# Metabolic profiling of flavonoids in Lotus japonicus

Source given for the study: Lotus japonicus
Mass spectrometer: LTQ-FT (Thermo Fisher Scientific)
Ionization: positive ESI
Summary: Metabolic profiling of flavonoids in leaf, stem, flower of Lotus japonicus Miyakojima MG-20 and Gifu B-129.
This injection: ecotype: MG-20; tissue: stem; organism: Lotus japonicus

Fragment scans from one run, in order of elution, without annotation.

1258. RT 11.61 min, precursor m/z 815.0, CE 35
strong (>30%): 437.9 439.8
medium (5-30%): 242.0 341.8 343.9 345.9 438.8 440.9 441.9 457.6 531.9 533.8 619.0
weak (<5%): 347.8

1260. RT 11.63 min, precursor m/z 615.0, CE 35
strong (>30%): 422.9
medium (5-30%): 404.9 423.9 484.0
weak (<5%): 355.0 405.9 485.1 595.0

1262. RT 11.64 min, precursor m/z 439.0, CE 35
strong (>30%): 393.8 420.8
medium (5-30%): 332.9 376.8 394.9 402.8 419.9 421.8
weak (<5%): 304.9 314.8 333.9 334.8 358.9 404.0

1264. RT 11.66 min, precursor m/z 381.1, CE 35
strong (>30%): 219.0
medium (5-30%): 201.9 220.0 311.9
weak (<5%): 203.0 312.9 313.9 314.1 344.9 345.1 362.6 363.0 363.3

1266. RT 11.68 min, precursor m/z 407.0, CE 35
strong (>30%): 215.0
medium (5-30%): 388.8
weak (<5%): 277.0 300.7 300.9 309.9 370.9 387.9 389.6 389.9

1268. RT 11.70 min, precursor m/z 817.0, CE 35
strong (>30%): 437.9 439.8 441.9
medium (5-30%): 241.9 343.9 345.9 347.8 438.8 440.9 443.9 531.9 533.9
weak (<5%): 457.5 535.9

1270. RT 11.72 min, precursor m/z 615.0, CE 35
strong (>30%): 422.9
medium (5-30%): 404.8 423.9
weak (<5%): 316.8 355.1 356.1 405.9 484.0

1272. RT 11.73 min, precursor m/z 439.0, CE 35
strong (>30%): 393.8 420.8
medium (5-30%): 332.9 394.8 402.8 419.9 421.9
weak (<5%): 304.9 314.9 333.9 334.8 376.9 395.8 403.9

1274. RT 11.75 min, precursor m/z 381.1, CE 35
strong (>30%): 219.0
medium (5-30%): 202.0 220.0 311.9
weak (<5%): 173.0 175.0 312.9 313.8 362.8 363.1

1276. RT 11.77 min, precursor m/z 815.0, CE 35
strong (>30%): 437.9 439.8
medium (5-30%): 241.9 343.9 345.9 438.8 439.1 440.8 442.0 455.5 531.8 533.9 617.0 619.0

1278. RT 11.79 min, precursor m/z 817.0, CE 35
strong (>30%): 437.9 439.9 441.9
medium (5-30%): 241.9 343.7 343.9 345.9 438.7 438.9 440.9 457.4 457.7 533.7 533.9

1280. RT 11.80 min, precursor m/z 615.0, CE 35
strong (>30%): 422.9
medium (5-30%): 404.9 423.9 484.0
weak (<5%): 355.0 406.0 485.0

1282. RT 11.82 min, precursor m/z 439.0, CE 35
strong (>30%): 393.9 420.8
medium (5-30%): 332.9 376.8 394.9 402.8 419.9 421.9
weak (<5%): 304.8 314.9 333.9 334.9 395.9 403.8

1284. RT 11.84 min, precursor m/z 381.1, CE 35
strong (>30%): 218.9 311.9
medium (5-30%): 202.0 220.0 312.9
weak (<5%): 174.9 203.0 313.8 345.1 363.0

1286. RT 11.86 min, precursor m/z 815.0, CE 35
strong (>30%): 437.9 439.9
medium (5-30%): 242.0 343.9 345.9 438.9 440.9 441.9 455.4 457.4 531.9 533.9 617.0 618.9

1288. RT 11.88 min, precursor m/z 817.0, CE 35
strong (>30%): 437.9 439.9 441.9
medium (5-30%): 242.0 344.0 345.9 438.9 441.0 443.8 457.3 531.9 533.9 535.9 618.9

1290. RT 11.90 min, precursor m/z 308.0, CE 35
strong (>30%): 211.9 243.9 265.8 280.0
medium (5-30%): 130.0 174.9 201.9 208.9 212.4 245.0 269.5 275.6 280.9 298.6

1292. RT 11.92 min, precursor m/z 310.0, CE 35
strong (>30%): 243.9 245.9 267.8 281.9
medium (5-30%): 174.9 176.9 201.9 203.9 211.9 212.5 244.9 246.9 281.0 282.9

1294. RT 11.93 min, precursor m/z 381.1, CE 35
strong (>30%): 219.0
medium (5-30%): 202.0 220.0 311.9
weak (<5%): 175.0 202.9 312.9 313.9 363.0

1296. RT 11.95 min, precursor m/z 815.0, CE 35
strong (>30%): 437.9 439.9
medium (5-30%): 242.0 343.9 345.9 438.7 438.9 440.8 441.9 457.7 531.9 534.0 616.9 619.0

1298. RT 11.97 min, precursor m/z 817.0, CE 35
strong (>30%): 437.9 439.8 441.9
medium (5-30%): 242.0 343.7 343.9 345.9 347.9 438.8 440.9 442.9 443.9 533.8 619.1

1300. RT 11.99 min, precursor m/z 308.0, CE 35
strong (>30%): 201.9 243.9 265.8 279.9
medium (5-30%): 129.9 174.8 207.9 209.0 212.0 245.0 266.8 275.6 281.0 298.5

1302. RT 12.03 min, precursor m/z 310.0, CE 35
strong (>30%): 243.9 245.9 267.9 281.9
medium (5-30%): 176.9 201.9 203.9 209.0 244.9 246.9 281.0 282.8 283.0 290.9

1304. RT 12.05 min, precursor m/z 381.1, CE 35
strong (>30%): 219.0
medium (5-30%): 202.0 220.0 311.9
weak (<5%): 175.0 202.9 312.9 313.9 363.1

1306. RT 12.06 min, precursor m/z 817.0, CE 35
strong (>30%): 437.9 439.9 441.9
medium (5-30%): 343.9 345.9 347.9 438.9 440.9 443.9 457.4 531.8 533.9 618.9
weak (<5%): 619.2

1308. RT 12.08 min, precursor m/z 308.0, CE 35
strong (>30%): 201.9 243.9 265.8 279.9
medium (5-30%): 129.9 174.9 178.9 208.0 209.0 245.0 266.8 281.0 291.0 298.4

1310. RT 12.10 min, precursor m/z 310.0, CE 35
strong (>30%): 244.0 246.0 267.8 281.9
medium (5-30%): 176.9 201.9 203.6 203.9 209.1 245.0 246.9 280.9 283.0 291.0

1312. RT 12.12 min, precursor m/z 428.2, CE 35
strong (>30%): 266.0
weak (<5%): 184.9 252.8 266.8 296.9 297.7 318.9 333.1 382.9 383.7 408.9 409.8 410.2 411.0

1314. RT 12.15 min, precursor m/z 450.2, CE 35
strong (>30%): 272.0
medium (5-30%): 201.0 273.0 409.1
weak (<5%): 200.7 229.0 287.8 288.1 362.9 363.1 407.1 430.8 431.1 432.8

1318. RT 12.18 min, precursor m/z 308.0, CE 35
strong (>30%): 201.9 244.0 265.9 279.9
medium (5-30%): 129.9 174.9 208.0 209.0 233.5 245.0 275.5 280.9 291.0 298.4

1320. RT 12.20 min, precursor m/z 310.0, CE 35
strong (>30%): 244.0 246.0 267.8 281.9
medium (5-30%): 148.0 176.8 202.0 204.0 209.0 245.0 247.0 268.9 281.0 291.0

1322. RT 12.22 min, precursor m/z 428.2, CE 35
strong (>30%): 266.0
medium (5-30%): 266.9
weak (<5%): 330.9

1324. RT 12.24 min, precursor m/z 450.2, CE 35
strong (>30%): 272.0
medium (5-30%): 200.9 273.0 273.2 288.0 363.0 409.0
weak (<5%): 229.0 255.0 364.1 409.9 410.1 430.9 431.9

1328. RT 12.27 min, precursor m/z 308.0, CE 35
strong (>30%): 201.9 244.0 265.9 279.9
medium (5-30%): 129.9 174.7 174.9 208.0 209.0 245.0 266.9 280.9 298.5 298.6

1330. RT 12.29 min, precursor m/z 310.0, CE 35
strong (>30%): 246.0 267.9 281.9
medium (5-30%): 176.9 201.9 203.9 208.9 243.9 245.0 247.0 266.9 269.0 281.0 282.8

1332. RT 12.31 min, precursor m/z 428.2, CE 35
strong (>30%): 266.0
weak (<5%): 144.7 185.0 267.0 297.5 333.0 340.9 341.0 380.8 382.8 383.0 391.0 408.9 410.9

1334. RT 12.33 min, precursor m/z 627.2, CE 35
strong (>30%): 369.0 498.0
medium (5-30%): 370.0 480.1 499.0 609.1 610.1
weak (<5%): 422.7 422.9 538.0 552.1 562.1 562.8 607.2

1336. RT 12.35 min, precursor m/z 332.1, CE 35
strong (>30%): 314.0
medium (5-30%): 151.9 169.9 315.0
weak (<5%): 108.0 135.9 171.0 268.5

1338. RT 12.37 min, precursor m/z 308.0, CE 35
strong (>30%): 201.9 244.0 265.9 279.9
medium (5-30%): 130.0 174.9 178.9 208.0 209.0 245.0 266.9 269.5 280.9 298.5

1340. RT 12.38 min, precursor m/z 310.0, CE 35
strong (>30%): 244.0 246.0 267.9 281.9
medium (5-30%): 176.9 201.8 202.0 203.9 209.0 245.0 247.0 268.9 280.9 282.9

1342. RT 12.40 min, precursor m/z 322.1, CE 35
strong (>30%): 192.9
medium (5-30%): 157.9 176.0 194.0 304.0
weak (<5%): 175.0 176.9 232.9 305.1

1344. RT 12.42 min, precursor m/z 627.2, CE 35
strong (>30%): 369.0 498.0
medium (5-30%): 370.0 499.0 609.0 610.1
weak (<5%): 409.0 423.0 434.9 480.0 537.9 552.1 561.9 589.7

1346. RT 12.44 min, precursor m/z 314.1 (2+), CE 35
strong (>30%): 130.0 249.5 282.4 305.4 369.0 498.0
medium (5-30%): 240.5 250.1 250.5 273.4 276.5 283.0 306.1 370.1

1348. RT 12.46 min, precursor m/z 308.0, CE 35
strong (>30%): 201.9 243.9 265.8 279.9
medium (5-30%): 130.0 175.0 179.0 208.0 209.0 245.0 266.8 269.5 281.0 298.5

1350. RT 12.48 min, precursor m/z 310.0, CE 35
strong (>30%): 243.9 245.9 267.8 281.9
medium (5-30%): 176.9 201.8 203.8 209.0 244.9 246.9 266.9 268.8 281.0 282.9

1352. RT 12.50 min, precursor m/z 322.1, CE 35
strong (>30%): 192.9
medium (5-30%): 157.9 176.0 194.0 304.1
weak (<5%): 175.1 176.9 233.0 305.1

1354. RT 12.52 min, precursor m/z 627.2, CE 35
strong (>30%): 369.0 498.1
medium (5-30%): 370.0 480.0 499.1 609.1
weak (<5%): 231.1 409.0 422.9 423.2 481.0 528.0 552.1 610.0

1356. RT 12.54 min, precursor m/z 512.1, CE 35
strong (>30%): 383.1
medium (5-30%): 384.1
weak (<5%): 224.9 345.7 362.9 364.0 365.0 423.0 493.9 494.1 494.9

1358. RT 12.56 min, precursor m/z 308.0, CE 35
strong (>30%): 201.8 243.9 265.8 279.9
medium (5-30%): 130.0 174.9 177.0 179.9 208.0 209.0 244.9 266.8 281.0 298.5

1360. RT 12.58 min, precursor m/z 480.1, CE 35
strong (>30%): 332.9
medium (5-30%): 334.0 439.8
weak (<5%): 261.0 315.0 347.1 437.9

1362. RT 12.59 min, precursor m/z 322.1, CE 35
strong (>30%): 193.0
medium (5-30%): 175.9 194.0 304.0
weak (<5%): 157.9 174.9 233.0 305.1

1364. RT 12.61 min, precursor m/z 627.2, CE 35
strong (>30%): 369.0 498.1
medium (5-30%): 370.0 479.9 499.0 609.0
weak (<5%): 225.0 231.0 408.9 423.0 481.0 538.1 552.1 610.1

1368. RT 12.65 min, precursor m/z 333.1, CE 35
strong (>30%): 260.9 314.9
medium (5-30%): 261.9 316.0
weak (<5%): 170.8 188.9 227.9 243.0 244.9 245.9 303.1

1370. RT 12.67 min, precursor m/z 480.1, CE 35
strong (>30%): 332.9
medium (5-30%): 333.9
weak (<5%): 260.9 315.0 437.9 439.9

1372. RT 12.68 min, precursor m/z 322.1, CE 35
strong (>30%): 193.0
medium (5-30%): 157.9 175.9 194.0 304.0
weak (<5%): 174.9 176.8 233.0 303.0 305.0

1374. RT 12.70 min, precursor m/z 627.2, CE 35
strong (>30%): 369.0 498.1
medium (5-30%): 370.1 480.0 499.1 609.1
weak (<5%): 409.0 423.0 481.1 538.1 552.1 610.1

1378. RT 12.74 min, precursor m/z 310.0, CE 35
strong (>30%): 244.0 246.0 267.9 281.9
medium (5-30%): 176.9 201.9 203.0 203.9 209.0 245.0 247.0 266.9 281.0 283.0

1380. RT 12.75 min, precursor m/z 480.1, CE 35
strong (>30%): 332.9
medium (5-30%): 333.9
weak (<5%): 260.9 314.9 437.9 439.8 461.7

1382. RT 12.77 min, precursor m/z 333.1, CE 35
strong (>30%): 260.9 314.9
medium (5-30%): 261.9 316.0
weak (<5%): 188.9 227.9 244.9 245.9 314.0

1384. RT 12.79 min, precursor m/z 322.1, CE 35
strong (>30%): 193.0
medium (5-30%): 176.0 193.9 304.0
weak (<5%): 157.9 175.0 233.0 286.0 304.9

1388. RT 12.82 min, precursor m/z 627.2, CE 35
strong (>30%): 369.1 498.1
medium (5-30%): 370.0 480.0 499.0 609.1
weak (<5%): 409.0 423.0 481.0 537.9 538.1 610.1

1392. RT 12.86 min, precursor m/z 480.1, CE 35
strong (>30%): 332.9
medium (5-30%): 333.9
weak (<5%): 260.7 260.9 314.9 437.9 439.8

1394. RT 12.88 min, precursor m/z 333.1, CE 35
strong (>30%): 260.9 314.9
medium (5-30%): 261.9 315.9
weak (<5%): 188.9 228.0 243.0 246.0 314.3

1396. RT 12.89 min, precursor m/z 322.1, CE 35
strong (>30%): 193.0
medium (5-30%): 157.9 175.9 194.0
weak (<5%): 175.0 233.0 303.9

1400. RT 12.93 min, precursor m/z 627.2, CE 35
strong (>30%): 369.0 498.0
medium (5-30%): 370.0 480.1 499.1 609.1 610.1
weak (<5%): 408.8 409.1 422.9 423.1 481.0 538.0 551.9

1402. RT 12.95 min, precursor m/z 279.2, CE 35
strong (>30%): 132.0 148.0
medium (5-30%): 86.0
weak (<5%): 87.9 129.9 133.0 149.0

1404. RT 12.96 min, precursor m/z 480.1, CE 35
strong (>30%): 332.9
medium (5-30%): 333.9
weak (<5%): 260.9 314.9 438.0 439.8 440.0

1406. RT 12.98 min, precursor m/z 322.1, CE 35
strong (>30%): 193.0
medium (5-30%): 158.0 175.9 194.0 304.0
weak (<5%): 175.0 176.9 232.9 305.0

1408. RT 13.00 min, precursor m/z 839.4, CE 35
strong (>30%): 609.7 707.8 708.2 708.4 708.9 709.1 710.1 710.6 710.7 764.8 765.3 765.9 816.3 829.6

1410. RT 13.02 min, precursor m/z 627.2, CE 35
strong (>30%): 369.0 498.0
medium (5-30%): 370.0 499.0 609.1 610.1
weak (<5%): 230.9 381.1 408.9 422.9 480.0 480.2 481.0 552.0

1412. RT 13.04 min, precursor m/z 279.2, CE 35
strong (>30%): 132.0 147.9
medium (5-30%): 86.0
weak (<5%): 87.9 129.9

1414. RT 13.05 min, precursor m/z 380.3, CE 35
strong (>30%): 249.0 311.8
medium (5-30%): 219.0 250.0 310.9
weak (<5%): 132.0 173.0 202.0 251.1 309.9 312.7 313.0 360.9 362.9

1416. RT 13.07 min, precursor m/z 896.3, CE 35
strong (>30%): 350.5 350.9 482.7
medium (5-30%): 264.8 306.8 332.7 428.9 446.5 482.1 614.7 746.0 746.4 763.8 822.4

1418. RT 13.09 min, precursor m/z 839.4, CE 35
strong (>30%): 590.1 609.3 618.8 664.0 691.8 707.8 708.6 708.8 709.1 764.6 765.0 765.4 765.8 783.2

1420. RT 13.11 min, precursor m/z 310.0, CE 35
strong (>30%): 244.0 246.0 267.8 281.9
medium (5-30%): 177.0 201.9 203.7 203.9 245.0 247.0 266.9 268.8 280.9 282.9

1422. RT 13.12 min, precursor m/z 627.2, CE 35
strong (>30%): 369.0 498.0
medium (5-30%): 370.0 480.1 499.0 609.1
weak (<5%): 423.0 451.7 479.8 481.1 495.8 538.1 552.0 610.2

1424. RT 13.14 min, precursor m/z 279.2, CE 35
strong (>30%): 132.0 147.9
medium (5-30%): 86.0
weak (<5%): 88.0 129.9 133.1

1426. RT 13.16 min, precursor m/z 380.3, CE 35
strong (>30%): 249.0
medium (5-30%): 310.9 311.8
weak (<5%): 132.0 173.0 247.0 249.9 250.1 309.9 312.8

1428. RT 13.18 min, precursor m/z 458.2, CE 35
strong (>30%): 132.0 229.2 253.1 311.0 325.9 327.1 394.8 395.0
medium (5-30%): 231.1 252.9 309.0 327.9 396.9 438.8

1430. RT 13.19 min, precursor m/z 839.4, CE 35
strong (>30%): 498.7 526.1 689.8 707.9 708.8 756.3 763.9 765.1 765.9 776.2 808.2 816.5 820.3 828.6

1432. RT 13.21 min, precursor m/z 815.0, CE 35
strong (>30%): 437.9 439.9
medium (5-30%): 242.0 344.0 345.9 439.0 440.9 441.9 455.5 457.5 531.7 532.0 533.9 617.1

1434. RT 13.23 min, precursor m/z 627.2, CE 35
strong (>30%): 369.0 498.0
medium (5-30%): 370.0 480.1 499.0 609.0
weak (<5%): 288.9 382.9 384.0 409.0 423.2 609.7 610.0 610.2

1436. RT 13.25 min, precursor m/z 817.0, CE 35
strong (>30%): 438.0 439.9 441.9
medium (5-30%): 242.0 343.9 345.7 345.9 347.9 439.0 440.8 442.9 455.6 457.4 533.9

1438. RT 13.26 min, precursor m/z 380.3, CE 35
strong (>30%): 249.0 311.9
medium (5-30%): 132.0 173.0 309.8 310.9 312.9
weak (<5%): 219.0 250.0 361.0 361.8

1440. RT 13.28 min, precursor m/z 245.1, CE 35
strong (>30%): 112.9
weak (<5%): 181.9 227.0

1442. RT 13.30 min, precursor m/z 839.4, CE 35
strong (>30%): 513.0 594.0 594.9 663.8 689.8 690.0 690.6 750.2 764.8 764.9 765.9 814.9 821.8 830.1

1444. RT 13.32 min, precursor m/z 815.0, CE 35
strong (>30%): 437.9 439.9
medium (5-30%): 242.0 244.0 343.8 345.9 348.0 438.9 440.9 441.8 457.4 531.9 533.9 619.0

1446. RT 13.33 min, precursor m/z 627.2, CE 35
strong (>30%): 369.1 498.0
medium (5-30%): 370.0 480.1 499.0 609.1
weak (<5%): 381.0 409.0 423.1 439.9 478.8 538.2 552.1 610.2

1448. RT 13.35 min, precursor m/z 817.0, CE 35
strong (>30%): 437.9 439.9 441.9
medium (5-30%): 241.9 343.9 345.9 347.8 438.9 440.8 441.0 443.8 533.8 535.9 618.9

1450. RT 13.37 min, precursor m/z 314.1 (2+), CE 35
strong (>30%): 130.0 249.5 305.5 369.0 498.0
medium (5-30%): 240.4 250.0 276.5 282.5 305.1 306.0 306.5 370.0 499.1

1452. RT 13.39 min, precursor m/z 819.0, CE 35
strong (>30%): 439.9 441.9
medium (5-30%): 241.9 244.0 343.9 346.0 347.9 437.9 440.9 442.9 443.9 459.3 533.8 535.9
